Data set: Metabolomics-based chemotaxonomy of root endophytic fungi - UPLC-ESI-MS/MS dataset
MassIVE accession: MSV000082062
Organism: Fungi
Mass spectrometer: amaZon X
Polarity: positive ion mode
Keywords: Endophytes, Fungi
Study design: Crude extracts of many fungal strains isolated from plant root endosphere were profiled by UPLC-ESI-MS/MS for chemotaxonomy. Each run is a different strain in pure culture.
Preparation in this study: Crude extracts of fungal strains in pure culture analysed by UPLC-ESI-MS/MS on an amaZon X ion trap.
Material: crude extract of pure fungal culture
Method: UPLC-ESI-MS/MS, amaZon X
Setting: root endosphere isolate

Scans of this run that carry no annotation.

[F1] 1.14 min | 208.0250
102.053 248
115.053 133
125.084 169
148.053 331
149.053 194
162.053 306
162.928 281
163.183 341
164.018 705
171.928 203
179.147 371
180.083 999
180.865 142
181.987 476
187.962 347
189.030 964
189.922 459
191.040 365
205.928 183

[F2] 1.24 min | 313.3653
103.085 54
109.142 315
135.042 108
136.142 60
137.129 90
149.076 85
172.122 53
177.178 53
203.931 61
224.034 59
239.154 74
251.179 64
252.996 59
257.122 124
259.209 67
267.744 65
267.950 69
269.110 56
276.154 92
277.991 82
284.149 61
293.994 104
294.201 104
294.959 218
295.137 180
296.328 999
297.086 260
299.022 106

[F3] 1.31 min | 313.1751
109.116 481
123.149 141
124.149 271
137.106 168
147.082 182
152.022 152
152.990 169
168.096 150
170.022 134
215.980 148
225.013 177
225.980 170
227.009 165
237.246 299
239.198 378
251.050 166
253.203 301
257.114 280
261.142 227
266.194 181
268.048 284
269.118 208
279.005 241
285.236 203
294.795 191
295.124 195
296.245 999
311.178 135

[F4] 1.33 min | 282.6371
115.124 51
121.117 135
125.141 70
134.144 107
135.135 133
148.879 63
149.137 174
153.038 64
163.131 147
177.165 119
183.984 52
185.115 61
191.137 113
199.135 68
205.005 63
205.968 50
226.001 54
235.141 61
236.006 66
237.005 111
245.100 149
247.226 999
248.224 182
260.963 51
263.221 260
264.074 171
265.192 965
266.183 145

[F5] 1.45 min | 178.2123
109.116 86
129.959 137
150.043 193
151.085 107
157.833 16
158.090 18
158.914 999
159.831 38
160.106 75

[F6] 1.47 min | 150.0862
105.084 36
107.048 68
117.052 39
120.079 206
131.019 999

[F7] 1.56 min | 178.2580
101.069 43
117.147 112
120.136 24
150.074 561
157.083 10
157.967 103
158.916 999
159.988 290
161.989 13

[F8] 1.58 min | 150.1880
104.959 999
106.042 30
116.999 283
117.081 86
131.032 921
132.134 26
147.957 152

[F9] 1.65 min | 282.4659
111.134 307
133.161 77
137.096 180
147.118 79
149.153 239
151.089 79
155.122 84
161.098 80
163.162 99
177.126 86
191.191 86
192.146 113
195.229 96
205.050 77
217.118 80
223.153 154
226.150 103
244.990 236
245.269 83
246.137 100
247.234 999
248.240 375
263.128 448
264.030 316
264.178 119
264.909 370
265.195 993
266.212 168

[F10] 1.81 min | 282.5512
109.147 77
111.133 141
125.089 73
134.014 68
135.111 203
137.053 139
149.082 118
151.117 73
153.043 107
157.103 51
163.077 126
178.147 68
181.185 53
189.139 68
191.136 129
195.158 57
226.088 59
244.872 51
245.160 163
247.259 999
257.943 133
259.862 90
262.149 63
263.000 341
263.218 219
264.138 338
265.281 734
266.275 69

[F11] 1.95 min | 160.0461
113.053 146
116.022 86
139.931 110
141.921 999
149.955 95

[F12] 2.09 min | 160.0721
106.987 26
113.959 63
117.018 11
117.834 81
129.985 16
139.953 127
140.896 22
141.981 999
158.052 48

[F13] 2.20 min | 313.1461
109.136 266
111.073 160
121.147 182
139.088 254
163.125 218
172.213 324
173.101 177
175.105 169
177.006 246
229.217 226
237.128 185
237.299 160
239.194 284
246.928 160
250.979 234
257.301 225
260.054 217
266.971 285
268.103 157
269.056 351
277.081 177
285.130 178
289.860 183
293.083 924
293.887 638
294.089 337
294.998 699
296.321 999

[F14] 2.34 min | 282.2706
109.109 130
111.117 184
121.103 192
133.102 90
134.147 85
135.169 110
139.147 138
149.007 118
153.117 109
160.050 84
163.122 250
170.160 94
177.099 128
191.207 156
203.112 117
209.159 80
222.923 88
224.212 118
226.036 258
228.084 84
236.999 91
245.028 111
245.234 116
247.222 906
253.159 95
263.149 643
264.152 363
265.220 999

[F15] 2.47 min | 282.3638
109.135 165
114.144 75
123.083 79
125.074 159
133.128 89
135.131 150
149.121 255
151.117 130
163.111 130
170.062 107
177.003 180
191.217 123
195.132 148
198.238 83
199.112 77
204.999 80
205.193 92
219.102 97
226.039 106
236.910 97
245.183 212
247.227 950
248.127 96
263.158 570
264.059 232
264.199 80
265.138 999
265.295 189

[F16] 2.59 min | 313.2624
109.077 116
137.028 179
143.020 131
145.049 390
149.007 147
161.951 128
168.040 150
170.154 148
176.926 311
177.093 171
178.022 178
186.078 152
188.008 290
196.091 196
233.084 120
240.042 115
253.122 179
254.107 112
257.211 225
265.053 168
275.986 200
276.231 122
279.147 180
285.031 271
294.047 232
295.118 454
296.370 999
297.060 123

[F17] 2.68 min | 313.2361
107.057 221
109.094 143
136.084 222
139.147 187
145.045 271
162.110 129
177.006 646
179.968 258
188.075 312
205.008 228
206.055 301
239.123 170
253.038 158
255.031 160
257.091 261
258.134 274
266.984 170
270.043 222
270.961 141
275.304 225
279.929 136
294.026 287
295.114 558
296.124 376
296.357 999
297.120 428
305.084 343
309.219 133

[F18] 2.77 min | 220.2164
132.991 142
154.959 84
157.928 219
159.125 88
161.158 364
175.021 139
177.053 192
178.022 84
181.116 133
183.084 74
189.772 205
194.866 201
199.995 312
200.893 999
201.115 209
201.807 91
202.082 730
203.209 116

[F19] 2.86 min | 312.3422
117.081 73
145.090 707
146.002 57
160.163 13
162.032 22
163.990 10
175.084 41
176.052 39
177.017 999
178.039 96
179.023 20
188.013 741
189.027 36
191.022 20
192.080 19
205.941 38
206.109 15
237.258 11
238.959 11
252.978 16
257.193 22
269.071 19
270.772 11
277.279 16
283.061 25
293.176 11
294.100 45
295.049 54

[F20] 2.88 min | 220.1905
116.146 27
128.022 66
129.083 57
131.142 47
161.102 281
163.084 289
173.990 74
174.184 85
175.117 466
175.991 76
178.027 251
180.960 87
183.145 35
183.990 38
184.969 290
185.195 29
186.022 49
190.172 123
191.078 115
191.989 60
195.927 120
199.959 123
200.922 999
201.129 168
202.053 483

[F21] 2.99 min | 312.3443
117.112 56
121.092 22
131.030 21
145.064 786
145.989 71
160.000 19
175.022 40
176.087 33
177.019 999
178.017 85
178.155 22
187.228 17
188.024 585
189.058 59
206.022 16
221.241 16
249.154 25
252.936 22
257.172 16
259.054 18
267.003 28
277.056 19
280.973 29
283.025 38
292.241 17
293.087 37
294.029 48
295.038 38

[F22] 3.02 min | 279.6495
123.125 128
134.143 40
135.022 41
137.107 88
147.088 999
148.047 218
148.967 68
153.027 65
153.897 58
166.032 197
167.044 43
189.073 63
192.084 62
203.959 65
214.147 39
216.147 66
219.022 83
236.868 94
238.808 54
242.084 39
242.929 97
243.159 140
244.179 86
246.022 40
248.192 91
260.030 254
261.172 123
262.079 586

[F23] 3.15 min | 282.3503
111.125 188
119.092 85
134.075 149
135.124 125
139.067 115
149.105 202
151.081 205
152.137 69
153.079 190
163.164 163
177.042 250
191.086 134
197.003 82
204.887 84
219.137 111
226.067 178
229.085 68
239.010 102
244.013 75
245.177 286
246.238 83
247.265 883
248.123 77
253.052 76
263.154 416
264.035 708
265.216 999
266.203 140

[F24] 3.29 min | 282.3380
125.090 68
135.131 96
137.043 182
138.109 85
142.120 120
146.994 76
151.037 96
152.976 82
170.157 70
177.048 102
179.095 93
181.166 72
191.055 71
207.105 92
218.990 72
225.865 65
226.169 111
237.068 260
239.954 75
245.139 142
247.207 999
248.149 92
263.017 532
264.042 597
264.209 72
265.155 776
265.334 74
265.888 107

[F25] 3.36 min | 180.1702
107.051 61
110.147 48
132.147 42
136.147 37
151.084 45
152.122 117
159.003 125
159.967 247
160.906 45
161.996 42
163.081 999
163.835 32

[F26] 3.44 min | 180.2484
112.084 159
116.991 118
151.054 55
152.130 999
153.147 115
159.864 29
160.179 120
160.928 58
162.118 308
163.046 917

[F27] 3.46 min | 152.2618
131.928 999

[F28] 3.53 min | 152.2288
131.928 224
135.190 999

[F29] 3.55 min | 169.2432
139.022 837
149.501 999
152.176 233
153.017 57
158.521 981

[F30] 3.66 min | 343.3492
169.116 26
196.114 25
204.093 24
213.054 382
214.086 35
222.970 61
223.991 21
239.022 25
241.101 69
258.928 27
269.038 499
270.176 42
278.022 21
278.959 22
280.074 25
295.045 43
295.805 36
301.116 25
306.179 21
306.945 41
308.963 42
314.803 26
315.123 25
324.036 46
324.247 36
325.114 999
326.127 297
327.185 254
